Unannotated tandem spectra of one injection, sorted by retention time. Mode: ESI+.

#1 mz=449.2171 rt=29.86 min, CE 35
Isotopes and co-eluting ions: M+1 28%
"161.181","4"; "171.058","7"; "189.058","18"; "207.096","54"; "219.060","4";
"224.063","4"; "224.955","52"; "229.232","6"; "231.161","10"; "238.843","5";
"269.305","4"; "279.199","3"; "284.024","6"; "287.256","6"; "301.363","9";
"302.214","15"; "320.265","6"; "321.336","4"; "336.998","19"; "370.974","6";
"386.283","11"; "389.125","4"; "395.312","6"; "403.438","7"; "405.285","9";
"411.326","6"; "413.398","5"; "414.286","3"; "417.287","4"; "421.375","10";
"428.991","17"; "430.342","20"; "431.178","100"; "432.044","5"; "435.365","5";
"440.055","17"

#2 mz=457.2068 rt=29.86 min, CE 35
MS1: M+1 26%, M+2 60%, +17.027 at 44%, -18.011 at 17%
"173.121","3"; "191.107","20"; "209.109","56"; "213.092","4"; "231.222","2";
"266.151","2"; "277.199","2"; "279.052","2"; "290.154","2"; "291.225","2";
"299.369","2"; "308.958","3"; "317.013","3"; "357.872","2"; "359.262","2";
"365.383","2"; "376.178","2"; "377.405","2"; "392.328","2"; "393.164","2";
"395.209","3"; "397.253","2"; "403.069","2"; "411.095","4"; "413.179","12";
"418.928","3"; "421.120","15"; "425.302","2"; "427.070","4"; "429.401","3";
"437.288","4"; "438.432","24"; "439.188","100"; "440.338","3"; "442.421","7";
"447.950","11"

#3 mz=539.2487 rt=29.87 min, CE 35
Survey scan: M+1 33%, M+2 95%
"161.105","3"; "179.086","14"; "189.120","35"; "191.214","3"; "192.133","3";
"197.079","100"; "205.210","3"; "207.206","97"; "211.256","3"; "215.252","6";
"217.159","6"; "231.177","9"; "235.074","7"; "255.265","11"; "267.082","3";
"273.259","64"; "291.191","61"; "315.158","4"; "381.261","3"; "392.294","3";
"409.147","4"; "410.703","4"; "411.322","3"; "419.070","3"; "429.090","3";
"436.977","6"; "445.153","10"; "455.193","67"; "481.150","12"; "485.217","3";
"493.084","4"; "495.229","14"; "503.235","13"; "519.330","3"; "521.061","41";
"530.153","6"

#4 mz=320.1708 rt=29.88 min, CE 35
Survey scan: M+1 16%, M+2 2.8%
"214.120","2"; "230.056","32"; "247.946","1"; "264.051","87"; "265.030","2";
"278.006","5"; "279.019","100"; "280.045","12"; "295.765","2"; "296.714","10";
"297.722","1"; "301.299","1"; "302.078","2"; "303.169","2"

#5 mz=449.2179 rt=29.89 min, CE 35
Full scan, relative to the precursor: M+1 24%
"163.063","4"; "171.069","5"; "189.225","12"; "207.087","24"; "219.216","3";
"224.964","15"; "273.260","5"; "277.196","3"; "278.886","5"; "287.305","5";
"291.293","4"; "312.316","3"; "315.369","6"; "328.363","6"; "337.224","15";
"357.389","3"; "362.796","5"; "365.360","3"; "375.292","6"; "377.279","3";
"381.020","3"; "393.351","4"; "402.448","5"; "403.273","11"; "412.751","7";
"413.502","12"; "414.464","3"; "417.209","3"; "418.313","7"; "419.373","4";
"421.235","3"; "429.096","10"; "431.069","100"; "431.826","4"; "434.730","9";
"439.733","17"

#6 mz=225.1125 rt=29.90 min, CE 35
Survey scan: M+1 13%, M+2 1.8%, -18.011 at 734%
"100.079","1"; "163.167","1"; "165.109","2"; "167.177","3"; "179.191","3";
"181.117","1"; "183.232","4"; "183.993","3"; "189.161","2"; "197.085","2";
"207.042","18"; "209.051","100"; "210.939","8"

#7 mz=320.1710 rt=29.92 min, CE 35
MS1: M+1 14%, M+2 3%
"134.043","1"; "153.201","1"; "214.131","2"; "230.098","40"; "248.114","1";
"264.067","100"; "274.135","1"; "278.171","5"; "279.033","92"; "280.165","8";
"296.124","3"; "296.807","9"; "301.171","4"; "302.118","1"; "303.096","2"

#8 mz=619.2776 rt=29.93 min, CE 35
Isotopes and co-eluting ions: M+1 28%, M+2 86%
"261.156","1"; "398.270","4"; "428.315","4"; "438.240","6"; "454.290","3";
"456.227","24"; "464.256","7"; "470.126","4"; "482.149","4"; "573.323","9";
"583.267","2"; "591.126","44"; "599.351","1"; "601.187","100"; "602.186","1"

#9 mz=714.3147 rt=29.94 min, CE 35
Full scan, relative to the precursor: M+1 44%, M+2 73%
"686.310","100"; "696.388","1"

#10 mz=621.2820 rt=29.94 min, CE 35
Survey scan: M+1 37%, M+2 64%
"398.350","2"; "400.285","3"; "428.426","2"; "430.370","2"; "438.275","4";
"439.238","1"; "440.258","4"; "456.213","12"; "457.426","4"; "458.239","14";
"466.193","5"; "471.498","1"; "472.279","4"; "482.199","1"; "484.310","6";
"573.235","2"; "574.643","2"; "575.331","10"; "577.305","1"; "585.354","2";
"589.187","1"; "592.408","6"; "593.253","42"; "601.250","13"; "602.337","13";
"603.267","100"

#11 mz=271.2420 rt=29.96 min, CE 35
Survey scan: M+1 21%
"81.027","6"; "93.125","3"; "94.997","13"; "105.044","10"; "119.120","19";
"121.025","21"; "131.143","4"; "133.126","15"; "135.179","18"; "137.127","3";
"145.055","4"; "147.117","13"; "149.125","17"; "159.123","6"; "161.098","39";
"162.097","5"; "173.145","12"; "174.200","3"; "175.146","42"; "176.227","7";
"187.166","19"; "188.139","4"; "189.230","12"; "201.126","32"; "202.252","3";
"215.193","100"; "216.209","18"; "227.149","5"; "228.237","4"; "229.263","93";
"230.197","17"; "243.114","13"; "244.223","4"; "252.185","3"; "253.131","11";
"254.230","3"

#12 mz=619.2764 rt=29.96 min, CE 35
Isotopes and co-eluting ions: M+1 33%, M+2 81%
"398.195","4"; "428.299","4"; "438.240","7"; "454.240","2"; "456.163","23";
"464.235","6"; "470.195","3"; "482.109","5"; "573.203","8"; "583.354","2";
"587.316","1"; "591.211","38"; "601.215","100"

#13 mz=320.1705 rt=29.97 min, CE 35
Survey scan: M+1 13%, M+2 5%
"134.030","1"; "153.129","5"; "213.970","2"; "230.182","30"; "263.994","84";
"274.030","2"; "275.216","1"; "279.048","100"; "284.111","1"; "296.765","15";
"299.249","1"; "302.139","5"; "303.006","2"; "311.006","1"

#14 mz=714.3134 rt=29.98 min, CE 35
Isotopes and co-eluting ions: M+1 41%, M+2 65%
"686.375","100"; "696.358","1"

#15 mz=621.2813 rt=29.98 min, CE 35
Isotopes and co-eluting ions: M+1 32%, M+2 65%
"398.408","2"; "400.248","4"; "428.127","2"; "430.289","1"; "438.217","3";
"439.702","3"; "440.376","4"; "456.194","13"; "457.256","3"; "458.224","16";
"465.448","2"; "466.245","5"; "472.246","3"; "483.468","1"; "484.216","6";
"573.231","1"; "575.236","11"; "585.203","1"; "589.227","1"; "591.293","2";
"592.475","8"; "593.253","39"; "601.152","13"; "602.416","17"; "603.298","100";
"612.161","1"

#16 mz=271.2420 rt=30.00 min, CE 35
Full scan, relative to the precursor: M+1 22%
"81.033","4"; "91.047","2"; "93.102","3"; "95.047","11"; "105.104","8";
"107.054","9"; "110.144","2"; "119.115","17"; "120.988","20"; "122.109","2";
"131.130","3"; "135.033","24"; "137.164","3"; "147.099","16"; "149.138","17";
"159.163","5"; "161.120","35"; "162.120","4"; "164.078","2"; "173.176","7";
"175.215","43"; "177.130","10"; "187.206","18"; "188.228","2"; "189.243","12";
"191.227","1"; "201.136","34"; "215.176","100"; "216.236","15"; "226.978","4";
"228.228","3"; "229.254","80"; "230.284","16"; "243.086","12"; "244.180","2";
"253.149","3"

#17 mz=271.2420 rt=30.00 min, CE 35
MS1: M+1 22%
"92.999","4"; "95.067","10"; "96.096","6"; "105.089","7"; "107.103","7";
"108.081","5"; "109.125","14"; "119.064","8"; "121.092","11"; "122.058","10";
"123.126","5"; "124.122","4"; "133.134","6"; "134.086","7"; "135.137","11";
"136.167","11"; "147.081","7"; "148.100","9"; "150.165","11"; "161.190","15";
"162.123","27"; "163.175","8"; "164.181","11"; "174.098","9"; "175.163","19";
"176.163","35"; "178.212","11"; "188.241","14"; "190.179","10"; "201.120","9";
"202.216","25"; "215.273","31"; "216.258","100"; "226.130","4"; "230.178","90";
"244.187","11"

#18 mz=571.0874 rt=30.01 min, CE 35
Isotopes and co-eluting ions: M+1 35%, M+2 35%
"286.086","1"; "287.110","3"; "393.130","26"; "394.047","5"; "417.239","1";
"419.127","100"; "420.075","21"; "435.222","5"; "437.104","2"; "445.135","4";
"461.135","1"; "515.122","1"; "529.022","4"; "530.195","2"; "543.128","3";
"553.095","3"

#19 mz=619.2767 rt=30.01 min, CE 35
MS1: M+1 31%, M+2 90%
"261.290","1"; "398.216","5"; "410.125","1"; "428.263","5"; "438.191","6";
"454.346","1"; "456.149","25"; "464.168","7"; "470.110","3"; "482.266","6";
"573.245","11"; "583.048","2"; "591.197","43"; "599.213","1"; "600.684","10";
"601.294","100"

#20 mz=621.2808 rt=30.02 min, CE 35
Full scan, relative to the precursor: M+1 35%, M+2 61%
"398.247","2"; "400.248","4"; "428.147","2"; "430.346","3"; "438.210","4";
"439.408","1"; "440.298","4"; "455.677","2"; "456.313","8"; "457.450","4";
"458.193","15"; "466.197","6"; "472.266","3"; "484.172","6"; "573.220","2";
"575.220","11"; "585.279","2"; "591.424","1"; "592.335","5"; "593.232","39";
"601.189","12"; "602.614","18"; "603.272","100"

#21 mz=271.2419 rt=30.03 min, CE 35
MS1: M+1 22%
"79.009","2"; "91.103","2"; "93.102","4"; "95.076","12"; "105.119","6";
"107.036","6"; "109.057","30"; "110.039","2"; "111.048","2"; "119.137","16";
"121.141","17"; "122.115","2"; "131.131","2"; "133.096","12"; "135.130","20";
"136.073","2"; "145.073","4"; "147.136","13"; "159.176","5"; "161.134","32";
"173.142","8"; "175.161","35"; "176.144","4"; "177.134","9"; "187.197","15";
"189.228","9"; "190.173","2"; "201.168","28"; "202.201","5"; "215.163","100";
"216.212","14"; "227.259","3"; "229.203","82"; "243.193","10"; "244.115","2";
"253.165","2"

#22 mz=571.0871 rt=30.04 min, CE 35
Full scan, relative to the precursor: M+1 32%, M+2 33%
"287.171","3"; "393.121","25"; "394.159","5"; "417.239","1"; "419.127","100";
"420.142","20"; "435.145","5"; "436.164","1"; "437.154","1"; "445.131","2";
"461.090","1"; "515.318","1"; "529.079","5"; "530.140","1"; "543.135","2";
"553.265","1"

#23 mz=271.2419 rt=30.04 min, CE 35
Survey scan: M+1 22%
"81.079","3"; "93.131","4"; "95.098","8"; "107.117","4"; "108.137","4";
"109.080","15"; "110.124","11"; "119.074","11"; "120.129","9"; "121.065","12";
"122.116","9"; "123.130","4"; "124.082","5"; "134.167","8"; "135.118","12";
"136.158","11"; "147.111","6"; "148.094","9"; "149.170","7"; "150.192","8";
"161.120","19"; "162.148","22"; "163.123","5"; "164.212","11"; "174.164","8";
"175.156","16"; "187.228","9"; "188.196","15"; "190.198","9"; "201.152","9";
"215.187","25"; "216.230","100"; "226.257","4"; "230.248","77"; "244.170","13";
"254.143","3"

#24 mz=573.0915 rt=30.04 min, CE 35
"271.338","5"; "286.072","1"; "287.227","4"; "288.209","2"; "289.195","3";
"353.089","1"; "393.129","26"; "394.148","17"; "395.142","22"; "396.130","4";
"419.116","95"; "420.148","67"; "421.105","100"; "422.122","18"; "435.144","5";
"436.407","8"; "437.187","23"; "438.120","3"; "439.116","1"; "447.186","2";
"461.082","1"; "463.117","2"; "517.218","1"; "528.632","2"; "529.382","1";
"530.303","3"; "531.204","7"; "532.246","3"; "543.331","2"; "544.250","2";
"545.257","3"; "553.394","2"; "554.108","11"; "555.199","4"

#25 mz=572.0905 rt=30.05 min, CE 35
"286.177","1"; "287.162","3"; "288.182","2"; "393.146","30"; "394.202","16";
"395.275","11"; "417.163","1"; "419.153","100"; "420.123","65"; "421.126","51";
"435.097","6"; "436.180","5"; "437.154","8"; "438.224","2"; "446.229","1";
"447.176","1"; "461.206","1"; "529.198","3"; "530.178","3"; "531.246","2";
"543.232","2"; "544.138","2"; "545.290","1"; "553.122","1"; "554.122","3";
"555.280","1"

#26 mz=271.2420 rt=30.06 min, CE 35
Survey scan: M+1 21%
"81.097","5"; "91.084","2"; "93.083","4"; "95.045","13"; "107.147","9";
"119.160","18"; "121.126","18"; "123.160","8"; "125.069","2"; "131.090","3";
"133.073","14"; "135.077","22"; "136.147","2"; "145.091","4"; "147.120","16";
"149.128","15"; "159.114","7"; "161.054","40"; "162.189","5"; "163.169","14";
"173.203","9"; "175.102","41"; "176.209","5"; "177.180","9"; "187.222","17";
"188.207","3"; "189.167","13"; "190.191","2"; "191.064","3"; "201.184","29";
"215.186","100"; "216.253","17"; "229.163","93"; "230.221","18"; "243.020","12";
"253.230","3"

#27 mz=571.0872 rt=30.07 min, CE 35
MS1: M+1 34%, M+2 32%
"287.081","2"; "393.120","27"; "394.171","5"; "419.099","100"; "420.092","22";
"435.219","5"; "436.152","1"; "437.227","2"; "445.210","1"; "461.081","1";
"515.110","1"; "529.191","4"; "543.142","2"; "553.336","1"

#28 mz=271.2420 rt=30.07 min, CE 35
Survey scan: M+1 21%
"95.080","10"; "96.065","6"; "105.102","7"; "107.076","7"; "109.073","14";
"110.099","11"; "119.049","12"; "120.069","9"; "121.158","16"; "122.102","9";
"123.081","6"; "133.151","7"; "134.090","6"; "135.066","17"; "136.165","14";
"147.107","9"; "148.074","10"; "149.120","9"; "161.147","17"; "162.152","25";
"163.174","8"; "174.185","7"; "175.137","19"; "176.193","30"; "177.187","5";
"178.162","8"; "187.102","7"; "188.158","14"; "190.129","11"; "201.104","10";
"202.225","30"; "215.269","31"; "216.242","100"; "226.265","8"; "230.200","92";
"244.277","11"

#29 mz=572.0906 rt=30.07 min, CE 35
"287.123","4"; "288.184","1"; "289.121","1"; "393.087","29"; "394.131","18";
"395.190","11"; "419.143","100"; "420.092","70"; "421.090","52"; "435.103","6";
"436.173","4"; "437.147","6"; "461.162","1"; "462.199","1"; "516.247","1";
"529.192","2"; "530.113","4"; "531.185","4"; "543.165","2"; "544.165","3";
"545.221","2"; "554.100","3"; "555.227","1"

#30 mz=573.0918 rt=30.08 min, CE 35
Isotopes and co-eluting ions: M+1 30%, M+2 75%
"271.272","3"; "287.189","4"; "288.149","2"; "289.148","2"; "353.401","1";
"393.139","26"; "394.105","14"; "395.175","25"; "396.162","4"; "417.132","1";
"419.111","87"; "420.137","54"; "421.154","100"; "422.107","21"; "435.144","5";
"436.403","7"; "437.170","22"; "438.104","3"; "439.059","2"; "447.152","3";
"461.094","1"; "463.201","3"; "515.000","1"; "517.245","1"; "529.190","2";
"530.415","2"; "531.164","6"; "532.133","3"; "543.182","1"; "544.100","2";
"545.164","4"; "554.094","7"; "555.154","4"

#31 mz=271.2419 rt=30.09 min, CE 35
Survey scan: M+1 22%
"79.070","2"; "81.042","4"; "93.070","5"; "95.085","13"; "105.043","9";
"109.062","32"; "110.033","2"; "119.149","15"; "121.079","17"; "123.101","7";
"125.110","3"; "131.107","2"; "133.102","13"; "136.172","3"; "145.157","4";
"149.068","16"; "159.176","5"; "161.077","32"; "162.163","4"; "163.154","10";
"173.145","11"; "175.086","38"; "177.187","9"; "187.218","18"; "189.219","14";
"190.097","2"; "191.190","2"; "201.226","26"; "215.211","100"; "216.167","14";
"227.187","3"; "228.266","3"; "229.211","76"; "230.267","13"; "243.217","9";
"253.117","3"

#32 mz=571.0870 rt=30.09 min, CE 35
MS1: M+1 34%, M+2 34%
"287.102","3"; "393.114","25"; "394.257","5"; "419.091","100"; "420.143","19";
"435.123","6"; "436.172","2"; "437.145","2"; "461.117","1"; "529.103","4";
"530.132","1"; "543.163","3"; "553.159","1"

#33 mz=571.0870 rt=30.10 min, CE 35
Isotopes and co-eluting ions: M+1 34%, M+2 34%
"286.148","2"; "287.104","3"; "288.209","2"; "289.184","1"; "363.261","1";
"375.069","1"; "376.246","1"; "393.153","31"; "394.125","22"; "395.192","16";
"419.132","100"; "420.155","90"; "421.087","67"; "435.161","6"; "436.167","5";
"437.152","7"; "439.132","1"; "446.169","1"; "447.242","1"; "461.092","1";
"462.158","1"; "463.192","1"; "516.280","1"; "517.080","1"; "528.277","1";
"529.273","2"; "530.174","4"; "531.266","5"; "543.699","2"; "544.368","2";
"545.324","2"; "554.067","3"; "555.160","2"

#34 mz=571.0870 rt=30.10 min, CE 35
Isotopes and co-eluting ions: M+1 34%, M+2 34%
"271.318","2"; "286.154","1"; "287.118","3"; "288.119","2"; "289.032","2";
"353.124","1"; "393.149","25"; "394.157","15"; "395.140","26"; "396.229","5";
"419.120","87"; "420.092","57"; "421.104","100"; "422.179","22"; "435.194","5";
"436.274","5"; "437.146","21"; "438.136","2"; "439.198","1"; "446.519","1";
"447.232","2"; "460.998","1"; "463.192","2"; "515.257","1"; "517.216","1";
"529.154","2"; "530.177","2"; "531.133","6"; "532.256","2"; "544.195","1";
"545.229","3"; "554.176","5"; "555.206","3"

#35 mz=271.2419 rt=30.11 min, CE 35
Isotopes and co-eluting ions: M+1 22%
"96.126","5"; "105.058","6"; "107.122","6"; "108.053","5"; "109.054","17";
"110.093","12"; "119.114","12"; "121.155","13"; "122.138","11"; "124.098","6";
"133.092","8"; "134.090","6"; "135.096","13"; "136.149","15"; "147.108","7";
"148.163","9"; "149.112","10"; "150.146","11"; "161.094","17"; "162.156","28";
"163.142","8"; "164.199","10"; "174.152","10"; "175.224","21"; "176.164","31";
"187.103","10"; "188.237","15"; "201.244","12"; "202.217","24"; "215.269","32";
"216.206","100"; "226.251","11"; "229.287","28"; "230.222","95"; "244.115","13";
"254.186","8"

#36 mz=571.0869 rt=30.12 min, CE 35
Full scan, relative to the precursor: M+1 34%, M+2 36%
"287.128","2"; "393.116","26"; "394.152","6"; "395.227","4"; "419.111","100";
"420.067","22"; "421.198","15"; "435.130","5"; "436.185","1"; "437.131","3";
"445.221","2"; "515.302","1"; "529.071","4"; "531.242","1"; "543.117","2";
"553.057","1"

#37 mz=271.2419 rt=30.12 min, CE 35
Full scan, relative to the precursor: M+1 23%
"79.103","1"; "81.104","4"; "91.048","2"; "93.119","5"; "95.046","12";
"107.063","9"; "109.088","28"; "111.090","1"; "119.083","17"; "121.076","19";
"125.108","3"; "131.123","2"; "133.163","11"; "135.108","23"; "137.154","2";
"145.163","4"; "147.093","13"; "149.180","17"; "159.203","6"; "161.110","37";
"165.141","1"; "173.145","10"; "175.152","49"; "177.180","13"; "187.238","20";
"201.140","32"; "213.138","1"; "225.281","1"; "227.217","3"; "229.181","100";
"243.116","14"; "253.197","3"

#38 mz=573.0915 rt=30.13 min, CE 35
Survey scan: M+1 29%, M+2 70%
"271.328","1"; "287.078","3"; "288.132","3"; "289.212","2"; "377.168","1";
"393.117","23"; "394.149","16"; "395.184","26"; "396.210","3"; "419.131","88";
"420.161","59"; "421.160","100"; "422.118","17"; "435.101","5"; "436.182","4";
"437.155","17"; "438.109","2"; "439.103","1"; "447.071","5"; "461.088","1";
"462.218","1"; "463.121","2"; "517.337","1"; "528.778","1"; "530.354","3";
"531.217","7"; "532.253","2"; "544.196","2"; "545.193","3"; "554.034","5";
"555.118","3"

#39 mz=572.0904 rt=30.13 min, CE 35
"286.181","1"; "287.156","3"; "288.048","2"; "289.234","2"; "351.130","1";
"363.183","1"; "393.127","28"; "394.227","20"; "395.197","15"; "419.114","100";
"420.160","80"; "421.147","61"; "435.136","6"; "436.173","4"; "437.182","9";
"447.205","2"; "461.152","1"; "463.265","1"; "515.113","1"; "516.184","2";
"528.278","1"; "529.200","2"; "530.221","4"; "531.201","4"; "543.224","1";
"544.133","2"; "545.277","2"; "554.106","2"; "555.242","2"

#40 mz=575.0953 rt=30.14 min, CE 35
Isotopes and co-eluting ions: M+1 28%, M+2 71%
"271.284","1"; "288.099","1"; "289.161","3"; "290.032","1"; "393.103","10";
"394.224","6"; "395.166","29"; "396.144","10"; "397.132","12"; "398.151","1";
"419.100","35"; "420.327","22"; "421.142","100"; "422.049","36"; "423.143","52";
"424.123","10"; "435.049","2"; "436.240","1"; "437.173","10"; "438.060","6";
"439.122","8"; "449.125","6"; "463.191","2"; "517.110","2"; "531.283","2";
"532.318","1"; "533.113","6"; "534.077","1"; "545.170","2"; "546.156","1";
"547.204","3"; "556.147","4"; "557.225","4"

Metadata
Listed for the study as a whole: Physcomitrium patens, blank sample
Instrument: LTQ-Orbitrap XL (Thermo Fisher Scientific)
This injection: strain: Gransden; tissue: gametophore; organism: Physcomitrium patens
Dataset: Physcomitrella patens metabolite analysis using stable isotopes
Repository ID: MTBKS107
